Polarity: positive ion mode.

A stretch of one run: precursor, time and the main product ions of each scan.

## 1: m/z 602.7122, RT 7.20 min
602.7078,"100.0"; 600.9597,"8.9"; 600.7111,"10.8"; 600.3081,"5.9"; 543.3035,"9.3"; 521.2952,"23.8"; 485.3049,"8.6"; 465.3228,"6.7";
463.3081,"7.1"; 420.3169,"7.4"; 369.2998,"10.8"; 331.2020,"5.9"; 322.2442,"6.7"; 301.1333,"11.2"; 298.1192,"9.3"; 297.1788,"9.3";
269.2763,"10.8"; 265.1564,"11.9"; 257.2405,"9.3"; 254.1461,"7.4"; 211.1165,"9.7"; 190.1185,"11.5"; 188.0980,"10.8"; 155.0935,"14.9";
146.0946,"6.7"; 124.0786,"6.3"; 85.1008,"8.9"

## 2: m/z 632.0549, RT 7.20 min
632.0594,"100.0"; 630.4371,"8.7"; 629.4272,"7.0"; 624.0665,"10.9"; 619.3412,"10.9"; 613.7360,"12.7"; 610.5025,"10.5"; 610.4402,"7.4";
547.2191,"10.5"; 499.2462,"10.9"; 462.3451,"8.3"; 451.2542,"10.5"; 447.2785,"7.4"; 441.3546,"7.9"; 391.2978,"8.3"; 369.3060,"10.0";
344.2595,"11.4"; 343.0149,"16.1"; 325.8241,"7.9"; 322.8836,"7.9"; 322.7555,"13.5"; 239.0756,"8.3"; 231.0718,"12.2"; 221.1167,"17.9";
177.1044,"10.9"; 171.0824,"8.7"

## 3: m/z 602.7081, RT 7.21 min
602.7071,"100.0"; 601.0526,"4.3"; 600.7038,"8.5"; 600.4991,"3.0"; 599.4040,"8.9"; 596.0627,"4.4"; 543.9960,"4.4"; 529.8941,"3.1";
522.2114,"3.1"; 450.2836,"3.4"; 339.8907,"3.6"; 295.1603,"3.9"; 276.1511,"3.1"; 243.1585,"4.6"; 243.1408,"4.3"; 207.0086,"3.1";
201.0799,"4.6"; 188.1031,"3.6"; 177.1256,"4.3"; 177.1033,"5.3"; 161.1149,"4.3"; 133.0859,"4.8"; 129.0138,"3.1"; 122.0271,"3.2";
117.0912,"3.0"; 111.1152,"2.8"; 89.0612,"3.0"; 80.9443,"3.6"

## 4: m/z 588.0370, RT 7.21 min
588.0309,"100.0"; 586.0310,"9.2"; 585.4044,"6.9"; 583.6100,"3.9"; 581.7072,"5.5"; 581.3712,"4.2"; 580.6898,"4.2"; 573.3521,"5.0";
565.3915,"4.1"; 500.3140,"3.8"; 420.3804,"4.1"; 411.3587,"4.7"; 401.2153,"4.4"; 394.2241,"4.7"; 364.2021,"5.3"; 355.7932,"5.6";
329.1859,"3.9"; 239.1120,"5.2"; 189.0290,"4.4"; 188.1028,"8.3"; 177.1140,"3.9"; 166.0891,"8.0"; 161.1235,"5.3"; 144.0738,"4.9";
133.0829,"6.0"; 124.0802,"3.9"; 113.0599,"4.9"; 102.0655,"4.4"

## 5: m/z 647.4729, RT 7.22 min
647.4713,"100.0"; 644.4498,"6.7"; 644.0205,"28.0"; 643.9857,"12.7"; 632.3133,"5.7"; 627.4481,"8.0"; 614.0557,"6.7"; 589.0444,"6.7";
588.7094,"11.0"; 495.4678,"6.7"; 493.2651,"7.0"; 485.3324,"9.3"; 478.2243,"7.3"; 449.2673,"5.7"; 383.1927,"8.0"; 250.8063,"10.3";
213.1197,"7.0"; 209.1257,"6.7"; 177.1094,"7.7"; 157.0465,"9.3"

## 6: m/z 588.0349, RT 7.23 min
588.0323,"100.0"; 586.4354,"3.4"; 586.3787,"7.3"; 586.0487,"13.7"; 585.3499,"3.4"; 585.0196,"3.4"; 584.8773,"7.2"; 584.3757,"2.5";
581.0536,"6.9"; 574.3020,"2.8"; 573.3551,"4.5"; 504.6174,"3.0"; 496.5972,"3.1"; 327.1522,"2.7"; 309.9473,"4.1"; 294.8389,"3.1";
287.1620,"2.8"; 243.1427,"3.1"; 210.1107,"2.4"; 181.0715,"3.0"; 168.1085,"2.9"; 166.0876,"3.1"; 146.0964,"2.5"; 144.0733,"3.1";
133.0872,"4.1"; 113.1392,"4.1"; 102.0666,"2.4"; 80.0526,"2.4"

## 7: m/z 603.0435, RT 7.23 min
603.0431,"100.0"; 601.3782,"18.5"; 595.8076,"22.7"; 593.3564,"9.7"; 584.4506,"8.8"; 573.8831,"11.6"; 570.3022,"10.2"; 565.3532,"13.0";
561.8211,"11.6"; 539.1495,"8.8"; 522.8749,"11.6"; 462.2920,"18.1"; 445.7749,"10.7"; 437.3233,"11.1"; 377.2069,"8.8"; 366.2554,"10.7";
345.2699,"11.1"; 281.1420,"11.6"; 275.1463,"9.3"; 258.9376,"11.1"; 254.1438,"11.6"; 231.0449,"8.3"; 225.0498,"8.3"; 221.1423,"11.1";
199.9948,"11.1"; 188.1017,"22.7"; 177.1116,"26.4"; 89.0577,"15.3"

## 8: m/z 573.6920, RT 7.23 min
573.6946,"100.0"; 571.7062,"16.7"; 569.3089,"5.6"; 548.3358,"6.3"; 525.4567,"4.9"; 442.3164,"5.8"; 426.0045,"4.6"; 421.2461,"5.6";
414.2950,"4.9"; 375.9102,"6.6"; 338.8845,"5.8"; 309.2747,"6.3"; 284.1862,"6.1"; 225.2444,"4.9"; 222.1476,"4.9"; 215.0469,"4.6";
210.1129,"6.8"; 199.1241,"9.0"; 180.0906,"5.6"; 167.0948,"5.8"; 161.1301,"7.8"; 155.0976,"6.1"; 144.0750,"7.5"; 133.0865,"15.3";
91.0743,"4.9"; 89.0595,"18.7"; 85.0964,"8.0"

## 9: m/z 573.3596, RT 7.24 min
573.3549,"100.0"; 571.6901,"5.6"; 571.3638,"5.7"; 569.9875,"3.0"; 564.3884,"3.0"; 562.0761,"3.3"; 559.4534,"3.2"; 552.7086,"3.4";
377.2076,"5.0"; 374.8794,"3.1"; 339.1646,"2.9"; 289.1792,"2.9"; 289.1527,"3.1"; 281.2448,"3.5"; 265.1461,"3.6"; 231.1183,"3.5";
227.1785,"2.9"; 210.1137,"4.8"; 167.0686,"3.3"; 166.0904,"5.2"; 164.1059,"4.9"; 155.1002,"3.1"; 144.0747,"6.1"; 133.0861,"9.4";
117.0889,"5.0"; 89.0607,"4.8"

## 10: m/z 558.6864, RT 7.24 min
558.6801,"100.0"; 556.4114,"8.0"; 550.6115,"9.5"; 523.2581,"10.4"; 521.5449,"8.0"; 515.4352,"8.0"; 474.9707,"12.0"; 466.2548,"8.0";
429.3084,"7.4"; 426.3774,"9.5"; 421.0854,"8.3"; 331.2525,"9.2"; 287.1567,"8.0"; 276.1538,"9.5"; 273.1619,"12.6"; 250.8039,"12.9";
243.1665,"7.7"; 232.1242,"10.1"; 190.1060,"9.5"; 184.0564,"7.1"; 181.0399,"8.3"; 166.0833,"8.0"; 133.1251,"10.1"; 133.0796,"13.5";
127.1349,"8.6"; 124.0817,"8.3"; 124.0647,"8.6"; 89.0572,"19.0"

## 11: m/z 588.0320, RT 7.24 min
588.0314,"100.0"; 586.4458,"7.0"; 586.3821,"13.3"; 586.2146,"8.2"; 586.0389,"17.7"; 584.3712,"10.1"; 582.3182,"7.9"; 580.6924,"6.6";
558.0202,"11.1"; 508.4125,"7.6"; 498.2867,"8.9"; 475.9924,"6.6"; 419.2650,"8.5"; 370.2042,"6.3"; 369.4526,"10.8"; 326.3224,"9.5";
285.9560,"6.3"; 233.1255,"6.6"; 231.0591,"8.2"; 230.1534,"11.1"; 210.1170,"15.5"; 201.1169,"9.2"; 200.1053,"7.0"; 169.1308,"8.5";
166.0878,"18.7"; 133.0859,"18.7"; 127.1480,"6.6"; 89.0577,"14.2"

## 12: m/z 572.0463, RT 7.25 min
570.5441,"28.0"; 569.3099,"33.3"; 566.0123,"49.3"; 557.4191,"30.7"; 552.3030,"29.3"; 551.3478,"26.7"; 542.1533,"32.0"; 456.1594,"62.6";
417.1342,"30.7"; 397.1490,"33.3"; 393.2054,"38.7"; 391.1633,"26.7"; 388.2649,"45.3"; 369.2424,"53.3"; 310.3191,"30.7"; 309.2830,"36.0";
288.1588,"38.7"; 284.1896,"26.7"; 283.1903,"40.0"; 233.0631,"56.0"; 232.1226,"32.0"; 231.1190,"33.3"; 210.1144,"40.0"; 189.1165,"29.3";
177.1106,"25.3"; 134.9992,"38.7"; 133.0857,"100.0"; 85.1009,"40.0"

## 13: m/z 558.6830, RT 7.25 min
558.6791,"100.0"; 556.6654,"3.7"; 552.0258,"2.4"; 551.6888,"2.3"; 523.7463,"2.3"; 523.3392,"2.9"; 357.3325,"2.0"; 344.2499,"3.2";
309.1628,"2.5"; 283.1817,"2.2"; 277.1003,"3.0"; 265.1344,"2.5"; 263.8255,"2.0"; 221.1389,"4.8"; 210.1188,"2.0"; 166.0884,"2.7";
146.0969,"3.9"; 144.0772,"4.8"; 133.0824,"3.2"; 127.1486,"2.1"; 122.0603,"2.3"

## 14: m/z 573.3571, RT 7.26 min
573.3602,"100.0"; 571.6809,"7.4"; 571.2681,"6.4"; 570.3588,"9.8"; 559.0150,"5.6"; 558.6782,"7.8"; 552.5322,"9.1"; 518.2980,"8.6";
425.9939,"5.6"; 419.2143,"6.6"; 375.1945,"4.9"; 363.9737,"5.6"; 322.7521,"9.3"; 301.8440,"8.6"; 292.2341,"5.6"; 289.1605,"8.6";
268.0699,"7.4"; 241.1348,"7.1"; 210.1081,"6.1"; 188.1028,"8.3"; 188.0827,"7.8"; 177.1185,"7.1"; 166.0908,"5.9"; 144.0767,"5.4";
139.1445,"6.4"; 133.0861,"10.5"; 97.1019,"6.9"; 89.0603,"13.0"

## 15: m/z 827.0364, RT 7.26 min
827.0273,"100.0"; 825.4464,"8.4"; 824.5416,"22.2"; 823.6005,"14.2"; 823.5359,"18.8"; 823.4528,"14.2"; 813.6165,"8.4"; 811.1074,"10.5";
805.5175,"8.4"; 779.2285,"8.0"; 773.2550,"11.3"; 745.4689,"8.0"; 651.5583,"10.9"; 632.0543,"7.5"; 618.3871,"7.5"; 559.4711,"7.5";
558.2332,"8.0"; 540.0126,"10.9"; 507.3245,"9.2"; 487.1558,"10.0"; 402.9546,"10.9"; 395.7303,"11.3"; 381.0035,"13.0"; 341.2059,"17.6";
313.3086,"9.2"; 305.1340,"8.4"; 117.0931,"8.0"; 89.0594,"9.6"

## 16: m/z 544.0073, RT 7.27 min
544.0068,"100.0"; 542.3568,"4.7"; 541.9999,"6.4"; 541.3503,"2.5"; 537.0103,"3.2"; 505.3217,"2.9"; 483.6720,"2.0"; 388.7802,"3.2";
287.1628,"3.0"; 279.8274,"2.8"; 271.1720,"3.2"; 250.7982,"1.8"; 236.1321,"2.0"; 232.1276,"6.0"; 231.1237,"1.9"; 210.1188,"3.0";
188.1034,"4.9"; 177.1090,"3.0"; 166.0897,"3.4"; 165.0516,"1.8"; 163.1065,"2.8"; 146.0956,"2.3"; 133.0886,"6.6"; 127.1466,"3.3";
124.0798,"3.4"; 111.0736,"1.8"; 103.0735,"1.9"; 89.0574,"7.1"

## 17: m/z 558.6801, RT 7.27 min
558.6813,"100.0"; 556.9952,"6.2"; 556.6748,"6.4"; 556.6212,"7.3"; 553.3680,"6.8"; 553.0109,"8.8"; 502.3379,"5.3"; 499.3776,"7.5";
461.0388,"6.2"; 458.0204,"8.3"; 441.3057,"4.8"; 377.2119,"5.1"; 366.7845,"5.5"; 319.1848,"6.8"; 263.1516,"5.7"; 233.1388,"6.8";
227.9533,"6.6"; 210.1174,"7.3"; 177.1090,"12.5"; 166.0879,"11.4"; 161.1329,"7.0"; 151.0612,"6.4"; 144.0773,"8.8"; 133.0801,"16.7";
113.1286,"8.1"; 102.0665,"4.8"; 89.0612,"12.7"; 80.0537,"7.5"

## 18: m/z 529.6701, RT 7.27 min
529.6646,"100.0"; 527.9988,"4.9"; 527.7429,"5.4"; 525.9237,"6.0"; 525.2831,"4.7"; 496.2903,"4.3"; 453.3141,"4.5"; 428.1649,"4.5";
401.2767,"4.5"; 401.0026,"4.7"; 321.2341,"4.7"; 297.2254,"5.6"; 283.1830,"7.4"; 255.1385,"4.9"; 254.1439,"4.7"; 229.0824,"5.4";
210.1122,"5.4"; 209.0111,"4.7"; 203.1667,"5.4"; 190.1197,"7.2"; 188.1003,"10.5"; 144.0750,"6.9"; 133.0860,"10.1"; 89.0584,"6.0";
87.0417,"5.1"

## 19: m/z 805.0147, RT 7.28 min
805.0097,"100.0"; 803.4212,"5.4"; 802.6116,"5.1"; 802.5269,"15.4"; 802.0446,"5.6"; 800.6032,"5.6"; 779.4956,"7.2"; 760.4695,"5.6";
683.3903,"5.6"; 656.3576,"5.8"; 635.3864,"4.9"; 630.4116,"11.0"; 552.3463,"5.1"; 486.3526,"5.6"; 419.2201,"6.5"; 409.3690,"7.5";
322.2408,"4.9"; 320.1705,"7.2"; 283.2682,"9.8"; 281.9048,"4.7"; 241.1373,"5.4"; 207.9979,"5.6"; 199.1228,"5.4"; 144.0766,"7.2";
133.0836,"15.4"; 131.0762,"4.9"; 89.0242,"7.5"; 85.0997,"7.7"

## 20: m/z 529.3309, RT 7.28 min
529.3337,"100.0"; 527.6654,"6.9"; 527.3588,"4.3"; 519.4676,"4.8"; 505.2551,"3.5"; 494.2683,"5.0"; 487.2503,"3.9"; 464.7049,"3.9";
410.9785,"3.5"; 385.2406,"3.6"; 358.9450,"4.0"; 341.2267,"5.0"; 331.1187,"5.1"; 290.1406,"3.9"; 284.7822,"3.5"; 276.1859,"4.1";
273.1555,"4.0"; 271.1649,"4.0"; 253.1382,"4.3"; 232.1274,"7.8"; 219.0564,"3.6"; 210.1160,"3.8"; 188.1025,"3.4"; 187.1038,"3.4";
166.0860,"3.8"; 133.0865,"4.9"; 97.1020,"6.3"; 80.0549,"4.3"

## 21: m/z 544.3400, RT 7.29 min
544.3408,"100.0"; 542.3297,"9.8"; 541.9812,"12.0"; 537.3425,"5.4"; 533.8523,"5.2"; 421.2376,"4.4"; 419.3392,"6.4"; 391.6664,"6.6";
384.2844,"8.0"; 353.2021,"4.6"; 347.1932,"6.4"; 326.6673,"6.2"; 322.2319,"4.4"; 298.1680,"6.0"; 279.8173,"8.8"; 255.1017,"4.4";
251.1285,"5.2"; 227.1715,"5.8"; 225.2535,"6.8"; 210.1176,"7.6"; 188.1012,"7.2"; 177.1097,"9.6"; 155.1060,"7.6"; 144.0776,"6.0";
133.0913,"6.2"; 131.0717,"4.8"; 102.0670,"8.0"; 89.0597,"9.2"

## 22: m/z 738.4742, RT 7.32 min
738.4763,"100.0"; 736.9128,"2.8"; 736.5032,"4.7"; 736.0078,"8.5"; 735.5153,"5.5"; 735.4758,"2.9"; 728.4958,"1.3"; 728.0009,"1.8";
721.1736,"1.2"; 719.2128,"1.9"; 700.3939,"1.4"; 626.4256,"1.3"; 573.4525,"1.2"; 556.4635,"1.3"; 523.3511,"1.5"; 420.3259,"2.6";
419.2233,"1.4"; 320.1251,"1.5"; 313.3076,"1.4"; 284.2842,"1.2"; 283.2606,"4.4"; 276.2307,"1.2"; 265.1604,"1.3"; 221.1443,"2.5";
177.1119,"2.6"; 176.1194,"1.4"; 131.0716,"1.1"; 89.0578,"1.4"

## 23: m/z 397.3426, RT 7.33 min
397.3420,"96.8"; 132.0828,"6.0"; 131.0804,"100.0"; 114.0542,"33.8"; 113.0713,"5.0"

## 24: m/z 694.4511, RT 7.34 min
694.4463,"100.0"; 692.8854,"1.2"; 692.6085,"1.4"; 692.4784,"8.9"; 691.9734,"5.5"; 691.5014,"3.6"; 683.9687,"1.9"; 683.4497,"1.9";
660.1955,"1.2"; 497.3693,"1.2"; 494.7994,"1.3"; 446.3982,"1.1"; 435.2926,"1.4"; 419.3095,"1.6"; 377.1983,"1.7"; 311.2111,"1.3";
309.1855,"1.1"; 299.1840,"1.1"; 283.2644,"3.1"; 269.0562,"1.1"; 224.1647,"1.5"; 221.1383,"3.6"; 188.1033,"1.2"; 184.0713,"1.7";
133.0822,"4.0"; 132.0720,"1.4"; 99.1175,"1.0"; 89.0557,"4.1"

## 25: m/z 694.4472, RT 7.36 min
694.4476,"100.0"; 692.4677,"3.1"; 691.9739,"5.8"; 691.9073,"1.9"; 691.4496,"3.0"; 691.4116,"1.3"; 683.4485,"1.8"; 663.4607,"1.3";
651.0695,"1.5"; 582.3690,"1.2"; 579.7697,"1.3"; 441.8226,"1.2"; 422.3435,"1.5"; 391.1949,"1.4"; 366.2681,"1.3"; 322.2366,"1.1";
320.2706,"1.5"; 298.3473,"1.1"; 295.1405,"1.1"; 287.1779,"1.4"; 243.1368,"1.7"; 221.1395,"1.8"; 177.1115,"1.2"; 166.0914,"1.5";
125.0989,"1.6"; 117.0920,"1.2"; 89.0588,"2.8"; 85.0977,"1.3"

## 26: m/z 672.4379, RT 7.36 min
672.4344,"100.0"; 670.5179,"3.1"; 670.4481,"3.9"; 669.9601,"9.5"; 669.4272,"4.8"; 661.4583,"2.9"; 650.3785,"1.6"; 516.8408,"1.4";
420.3289,"1.4"; 419.3231,"1.5"; 419.2296,"2.7"; 415.2321,"1.5"; 366.7479,"1.6"; 311.2400,"2.8"; 309.1845,"1.5"; 300.2325,"1.9";
289.2405,"2.4"; 283.2637,"5.1"; 277.1414,"1.5"; 265.1716,"2.4"; 243.1510,"5.8"; 243.0311,"1.5"; 199.1256,"3.6"; 177.1124,"3.4";
175.0947,"1.4"; 133.0813,"1.4"; 117.0767,"1.3"; 89.0578,"2.3"

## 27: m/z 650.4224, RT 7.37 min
650.4219,"100.0"; 648.4455,"4.2"; 647.9407,"5.6"; 647.4736,"5.0"; 647.4188,"1.9"; 615.8191,"1.6"; 606.3875,"1.6"; 517.2717,"1.4";
488.7423,"1.4"; 408.2345,"1.4"; 388.7634,"1.9"; 322.2275,"1.7"; 289.2591,"1.4"; 283.2664,"4.3"; 243.1535,"5.8"; 239.1519,"1.4";
221.1409,"2.3"; 212.1355,"2.0"; 199.1116,"1.4"; 177.1083,"1.7"; 133.0856,"4.6"; 129.0507,"1.5"; 127.1452,"2.1"; 125.1141,"1.7";
117.0917,"1.5"; 111.0730,"1.5"; 102.0762,"1.8"; 89.0568,"4.8"

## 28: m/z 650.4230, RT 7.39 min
650.4216,"100.0"; 648.4594,"4.8"; 648.3414,"1.1"; 647.9441,"3.8"; 647.4777,"2.9"; 647.4084,"2.1"; 645.4067,"1.2"; 567.2092,"1.5";
419.3104,"1.1"; 371.2146,"1.2"; 364.2796,"1.3"; 357.3336,"1.2"; 313.3103,"1.0"; 289.7379,"1.4"; 289.1555,"1.1"; 287.1752,"1.2";
265.1591,"2.8"; 244.1539,"1.0"; 243.1653,"1.4"; 232.1291,"2.5"; 221.1376,"4.1"; 175.1012,"1.2"; 144.0733,"1.2"; 135.0974,"1.2";
133.0862,"1.8"; 122.0622,"1.2"; 97.0998,"1.1"; 89.0583,"5.8"

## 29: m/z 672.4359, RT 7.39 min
672.4349,"100.0"; 670.9292,"1.8"; 670.5244,"1.3"; 670.4562,"5.1"; 669.9462,"4.2"; 661.9433,"2.9"; 661.4382,"4.0"; 628.4160,"1.9";
603.7012,"1.3"; 591.9024,"1.2"; 547.2519,"1.7"; 497.3850,"1.3"; 449.1644,"1.4"; 377.2083,"1.4"; 331.1789,"2.0"; 331.0712,"1.5";
327.2004,"1.4"; 309.1974,"1.2"; 284.2648,"1.8"; 283.2680,"2.4"; 282.1797,"1.4"; 251.9667,"1.6"; 222.1419,"1.9"; 177.1139,"2.0";
153.1217,"1.3"; 145.1060,"1.6"; 133.0849,"5.3"; 89.0605,"1.6"

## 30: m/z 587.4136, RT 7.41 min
587.4119,"100.0"; 585.9033,"1.6"; 585.3854,"3.7"; 585.2618,"1.4"; 584.8863,"13.6"; 584.3815,"17.1"; 453.9394,"0.9"; 432.2996,"1.7";
410.8215,"1.1"; 333.2550,"0.9"; 331.2134,"1.0"; 327.2148,"1.1"; 327.1410,"0.9"; 283.2607,"0.9"; 265.1530,"1.2"; 222.1391,"1.0";
177.1129,"3.4"; 171.1893,"0.9"; 168.1109,"1.0"; 155.0981,"1.6"; 149.0940,"1.6"; 146.0862,"1.2"; 134.0867,"0.9"; 133.0832,"3.0";
111.0720,"0.9"; 97.0996,"1.2"; 89.0578,"5.4"; 80.0531,"0.9"

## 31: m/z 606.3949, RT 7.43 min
606.3945,"100.0"; 604.4423,"2.6"; 603.9283,"5.2"; 603.8726,"1.3"; 603.4418,"1.6"; 603.3850,"1.9"; 595.9099,"1.6"; 575.2808,"1.2";
484.2871,"1.2"; 375.2022,"1.0"; 354.2053,"0.9"; 322.2446,"0.9"; 300.2257,"1.7"; 287.6918,"0.9"; 254.1358,"1.1"; 232.1278,"1.4";
225.2611,"0.9"; 221.1366,"0.9"; 199.1248,"1.5"; 195.1197,"0.9"; 177.1131,"1.9"; 143.0050,"0.9"; 133.0843,"3.9"; 111.1136,"1.1";
102.0757,"0.8"; 91.0722,"1.3"; 89.0597,"1.1"; 87.0428,"1.8"

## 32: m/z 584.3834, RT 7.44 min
584.3819,"100.0"; 582.3973,"6.4"; 581.9029,"2.4"; 581.3688,"1.6"; 573.8975,"3.1"; 412.3110,"1.1"; 411.9257,"1.3"; 388.2815,"1.4";
342.0867,"1.2"; 322.2480,"1.3"; 313.3111,"2.4"; 287.9543,"1.3"; 287.6874,"1.9"; 283.2689,"1.9"; 276.1613,"1.2"; 243.1505,"1.3";
232.1314,"1.9"; 221.1389,"1.2"; 199.1211,"1.2"; 195.1361,"1.2"; 177.1118,"3.9"; 175.0992,"1.5"; 172.0688,"1.1"; 155.0965,"3.4";
146.0974,"1.2"; 141.1668,"1.4"; 133.0840,"3.0"; 89.0603,"4.0"

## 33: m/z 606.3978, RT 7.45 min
606.3943,"100.0"; 604.4222,"3.7"; 604.2182,"1.4"; 603.4288,"4.4"; 603.0804,"2.0"; 596.3947,"2.5"; 567.8068,"2.2"; 551.4738,"2.0";
544.3943,"1.9"; 494.2970,"2.5"; 483.3102,"1.6"; 428.2723,"2.1"; 419.3531,"1.7"; 309.1906,"1.5"; 289.1534,"1.4"; 287.1865,"1.6";
283.1693,"1.5"; 265.1615,"1.6"; 254.1489,"2.2"; 243.1459,"4.5"; 243.0517,"1.5"; 212.1293,"1.6"; 177.1180,"2.5"; 155.1115,"1.6";
151.0934,"1.7"; 133.0867,"1.8"; 111.1134,"1.5"; 89.0542,"1.4"

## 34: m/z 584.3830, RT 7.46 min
584.3819,"100.0"; 582.4036,"3.1"; 581.9041,"4.4"; 581.8688,"1.9"; 574.3911,"1.3"; 573.8977,"2.3"; 573.3848,"2.2"; 568.5847,"1.7";
556.3386,"1.7"; 499.3780,"1.3"; 462.2827,"1.4"; 461.2764,"1.8"; 378.2328,"1.3"; 322.2474,"2.2"; 313.3098,"2.1"; 265.1571,"2.0";
258.1391,"1.5"; 232.1299,"2.1"; 221.1345,"2.8"; 208.9665,"1.4"; 199.1190,"1.5"; 188.0941,"2.2"; 175.0917,"1.2"; 133.0874,"3.8";
128.9547,"1.6"; 127.1136,"1.8"; 123.0801,"1.2"; 103.0785,"1.7"

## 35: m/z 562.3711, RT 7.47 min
562.3699,"100.0"; 560.8662,"1.8"; 560.5263,"1.6"; 560.3669,"1.5"; 559.8864,"1.7"; 559.1319,"2.2"; 551.3668,"2.2"; 542.3796,"1.3";
531.3470,"1.5"; 439.2410,"2.1"; 344.7677,"1.7"; 313.3108,"2.6"; 283.2655,"1.6"; 269.2861,"1.6"; 265.1678,"1.5"; 254.1426,"1.7";
232.1253,"1.7"; 221.1361,"1.4"; 199.1292,"1.4"; 189.0387,"1.4"; 166.0958,"2.0"; 166.0785,"1.5"; 146.0914,"2.4"; 133.0836,"3.1";
125.1345,"2.1"; 124.0763,"1.7"; 89.0591,"2.5"; 85.0975,"2.7"

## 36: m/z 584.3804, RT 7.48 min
584.3813,"100.0"; 581.4628,"2.4"; 574.8935,"2.4"; 574.3934,"1.9"; 558.0201,"1.8"; 541.4214,"1.5"; 540.4427,"1.5"; 472.3092,"1.6";
461.2628,"3.4"; 413.2860,"1.6"; 383.1942,"2.4"; 375.2092,"2.7"; 366.2633,"2.4"; 349.2362,"1.7"; 313.3053,"3.6"; 307.1765,"1.5";
283.1765,"1.8"; 237.1194,"2.0"; 221.1288,"3.4"; 208.1275,"2.0"; 189.0286,"3.1"; 178.8887,"1.6"; 166.0873,"4.2"; 161.1145,"2.4";
133.0874,"6.0"; 102.0670,"1.9"; 95.0790,"1.9"; 89.0587,"7.7"

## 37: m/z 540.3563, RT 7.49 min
540.3557,"100.0"; 538.2556,"1.1"; 537.4251,"2.0"; 529.8623,"1.9"; 529.3684,"2.3"; 525.2731,"1.4"; 513.6981,"1.8"; 499.3857,"1.7";
498.1877,"1.1"; 482.3625,"1.5"; 428.7469,"1.4"; 421.1792,"1.1"; 418.7430,"1.3"; 393.0084,"1.1"; 347.1649,"1.0"; 328.2162,"1.7";
307.2081,"1.4"; 282.2730,"1.4"; 265.1660,"1.0"; 263.1222,"1.4"; 232.1321,"1.7"; 221.1039,"1.1"; 177.1133,"4.3"; 166.0891,"1.2";
134.0833,"1.0"; 133.0824,"3.5"; 111.1142,"1.6"; 89.0589,"1.9"

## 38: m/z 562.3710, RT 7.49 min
562.3674,"100.0"; 560.3542,"1.8"; 560.1589,"2.3"; 560.1232,"1.6"; 559.8926,"7.8"; 551.8749,"3.3"; 551.3817,"3.2"; 530.8847,"1.8";
439.2455,"1.6"; 427.0311,"1.5"; 401.2988,"1.5"; 375.2017,"2.2"; 373.3222,"1.6"; 310.1971,"2.0"; 291.1400,"1.5"; 283.2648,"2.0";
265.1576,"2.5"; 254.1372,"1.8"; 239.1493,"2.2"; 221.1324,"1.8"; 177.1106,"5.2"; 166.0887,"1.8"; 135.0798,"1.3"; 133.0853,"5.8";
125.0985,"1.6"; 111.1105,"2.2"; 97.1026,"1.5"; 89.0594,"4.7"

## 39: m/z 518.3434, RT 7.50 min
518.3420,"100.0"; 516.3745,"1.2"; 515.3707,"1.6"; 515.3331,"2.0"; 507.8593,"1.9"; 493.3000,"1.2"; 485.3202,"1.1"; 459.8132,"1.2";
404.2344,"1.2"; 397.9846,"1.5"; 394.2161,"1.7"; 366.7734,"1.3"; 357.3369,"1.2"; 309.2625,"1.6"; 300.2324,"1.1"; 295.2161,"1.3";
265.1669,"1.4"; 254.0781,"1.4"; 243.1563,"1.4"; 239.1481,"1.2"; 232.1290,"2.4"; 221.1396,"1.8"; 199.1205,"1.9"; 185.0529,"1.2";
177.1098,"5.3"; 133.0840,"3.5"; 89.0575,"3.3"; 80.9497,"2.1"

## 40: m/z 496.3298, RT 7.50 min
496.3284,"100.0"; 493.8102,"2.7"; 493.3218,"3.6"; 485.3784,"4.8"; 479.9090,"3.4"; 405.7660,"1.7"; 403.1791,"1.8"; 346.6811,"3.6";
324.7745,"4.1"; 306.9305,"3.3"; 288.1318,"2.7"; 283.1523,"2.2"; 254.1415,"2.4"; 243.1494,"3.1"; 220.8798,"2.1"; 199.1233,"2.8";
199.0939,"2.5"; 188.1009,"3.3"; 177.0431,"3.9"; 155.0691,"2.6"; 133.0881,"2.5"; 124.0800,"2.4"; 123.0365,"2.1"; 117.0921,"3.3";
91.0766,"2.3"; 90.0619,"4.3"; 89.0604,"6.8"; 83.0491,"2.6"

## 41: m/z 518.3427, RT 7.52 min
518.3411,"100.0"; 515.8406,"2.9"; 507.8509,"5.2"; 507.3334,"3.1"; 503.3981,"3.4"; 476.9567,"2.3"; 454.3694,"2.5"; 449.7280,"3.0";
406.7514,"2.7"; 340.1889,"3.1"; 320.1869,"3.9"; 312.2096,"3.3"; 269.2812,"3.4"; 264.1994,"2.9"; 251.0280,"2.2"; 223.0795,"2.1";
221.1931,"2.7"; 221.1350,"5.3"; 207.0949,"2.3"; 195.1261,"3.6"; 178.1161,"3.5"; 155.1457,"3.5"; 146.0927,"2.6"; 133.0829,"9.5";
124.0699,"4.0"; 123.1150,"3.1"; 89.0605,"13.8"; 75.0679,"2.5"

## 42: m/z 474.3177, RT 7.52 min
474.3163,"100.0"; 471.9652,"4.7"; 471.3075,"5.4"; 453.1115,"6.1"; 444.7818,"4.4"; 428.3339,"4.9"; 427.3520,"3.9"; 346.9936,"4.9";
320.1634,"4.2"; 309.2761,"5.1"; 308.1110,"6.1"; 265.1649,"5.6"; 249.0698,"4.9"; 229.1958,"5.1"; 221.1408,"8.8"; 214.9515,"6.4";
199.1272,"6.9"; 199.0932,"4.2"; 164.1061,"6.4"; 156.9792,"6.4"; 144.0754,"6.4"; 133.0859,"7.4"; 102.0641,"7.6"; 89.0582,"10.3";
87.0371,"5.4"; 86.1089,"8.3"; 85.0994,"10.5"

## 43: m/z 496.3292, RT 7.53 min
496.3305,"100.0"; 485.3404,"2.9"; 478.7924,"2.1"; 475.1465,"2.2"; 457.3176,"2.5"; 451.9438,"5.2"; 439.3381,"1.9"; 427.3072,"2.9";
426.0795,"1.9"; 394.3417,"2.0"; 377.0705,"2.0"; 375.2146,"2.0"; 354.1639,"2.2"; 353.1585,"2.1"; 309.1862,"3.1"; 243.1463,"2.0";
243.1100,"2.4"; 210.9948,"3.2"; 179.0372,"2.4"; 177.1201,"4.6"; 166.0908,"2.6"; 155.1018,"3.5"; 144.0765,"3.7"; 141.0624,"3.5";
133.0846,"6.0"; 125.0924,"2.7"; 89.0583,"11.1"

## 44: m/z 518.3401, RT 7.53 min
518.3436,"100.0"; 516.8258,"2.5"; 516.2310,"2.1"; 515.4066,"1.9"; 472.0378,"2.2"; 471.0284,"2.7"; 462.7609,"2.3"; 443.7851,"2.2";
413.6867,"2.2"; 398.9791,"2.2"; 356.8258,"2.8"; 283.1538,"2.4"; 195.0453,"3.4"; 189.0481,"2.8"; 177.1108,"5.9"; 133.0664,"4.1";
131.0712,"2.7"; 127.1490,"2.5"; 125.1343,"2.2"; 89.0415,"2.3"; 80.9484,"2.8"

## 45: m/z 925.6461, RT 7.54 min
925.6487,"100.0"; 923.5783,"3.1"; 922.0084,"9.7"; 904.6599,"4.4"; 889.0165,"3.5"; 869.0551,"3.1"; 779.1021,"3.3"; 703.3743,"3.8";
683.3781,"3.5"; 645.0839,"3.1"; 480.9843,"2.9"; 440.9766,"3.7"; 399.2180,"3.1"; 323.8844,"4.4"

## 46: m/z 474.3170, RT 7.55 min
474.3122,"100.0"; 471.3366,"6.0"; 463.8461,"4.8"; 463.3507,"4.0"; 448.9877,"2.7"; 443.8389,"6.2"; 419.2241,"2.6"; 332.7082,"4.2";
307.1890,"2.7"; 280.8021,"2.6"; 276.9091,"3.1"; 265.1888,"2.3"; 254.1463,"2.7"; 207.1785,"2.2"; 207.0602,"2.3"; 199.1225,"3.6";
187.1108,"3.3"; 177.1103,"2.3"; 174.9684,"4.5"; 155.1042,"4.7"; 147.1105,"3.1"; 133.0845,"8.2"; 124.0777,"2.9"; 99.1067,"2.6";
87.0475,"3.7"; 80.9482,"2.6"

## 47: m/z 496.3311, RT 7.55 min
496.3301,"100.0"; 494.3391,"1.7"; 493.3003,"2.6"; 493.0753,"2.8"; 488.5218,"2.0"; 483.3598,"2.2"; 472.8033,"1.7"; 463.1409,"3.3";
457.3352,"2.5"; 449.2996,"2.7"; 447.0208,"2.0"; 441.8126,"2.4"; 408.7032,"1.9"; 382.9581,"2.4"; 381.2829,"2.0"; 362.3014,"1.7";
329.7063,"2.0"; 322.2420,"2.6"; 317.1440,"1.9"; 312.8263,"1.9"; 311.2582,"2.4"; 254.1357,"3.4"; 224.9480,"2.1"; 221.1381,"2.4";
189.0901,"2.9"; 188.0992,"4.1"; 166.0918,"5.2"

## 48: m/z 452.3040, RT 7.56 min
452.3039,"100.0"; 449.2915,"4.1"; 437.1907,"4.5"; 393.1244,"3.7"; 392.2908,"3.1"; 283.2821,"4.1"; 227.1864,"2.6"; 189.0378,"2.6";
184.8850,"2.9"; 179.0676,"2.6"; 178.1166,"3.7"; 177.1004,"4.7"; 146.0952,"4.4"; 89.0597,"8.1"; 83.0827,"4.5"

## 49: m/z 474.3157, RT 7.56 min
474.3177,"100.0"; 470.9467,"4.4"; 458.1618,"5.1"; 415.2434,"4.1"; 331.1712,"5.9"; 317.2917,"4.6"; 283.1975,"6.8"; 268.1420,"10.2";
217.1975,"4.4"; 200.9474,"7.6"; 173.1142,"7.6"; 155.0976,"13.2"; 121.0940,"5.1"; 89.0610,"6.6"

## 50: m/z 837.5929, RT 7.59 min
837.5957,"100.0"; 835.5024,"2.3"; 833.6343,"3.1"; 776.4005,"1.4"; 768.2429,"1.4"; 740.5451,"1.5"; 654.5817,"1.4"; 553.1949,"1.4";
546.3190,"2.2"; 501.2604,"1.4"; 481.3689,"2.2"; 453.3600,"1.5"; 436.9059,"1.9"; 217.1493,"1.7"; 184.0739,"1.4"; 133.0868,"2.1"

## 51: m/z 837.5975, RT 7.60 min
837.5927,"100.0"; 834.6401,"2.5"; 834.5470,"2.5"; 833.5232,"2.1"; 799.2717,"2.7"; 771.5131,"3.5"; 762.9271,"4.1"; 750.5703,"3.6";
723.5142,"3.0"; 671.4117,"2.2"; 655.8647,"2.7"; 637.5530,"2.2"; 492.3151,"2.2"; 423.3492,"3.9"; 422.3770,"2.3"; 310.6714,"3.0";
251.0824,"2.2"; 241.0366,"2.6"; 134.9789,"2.2"
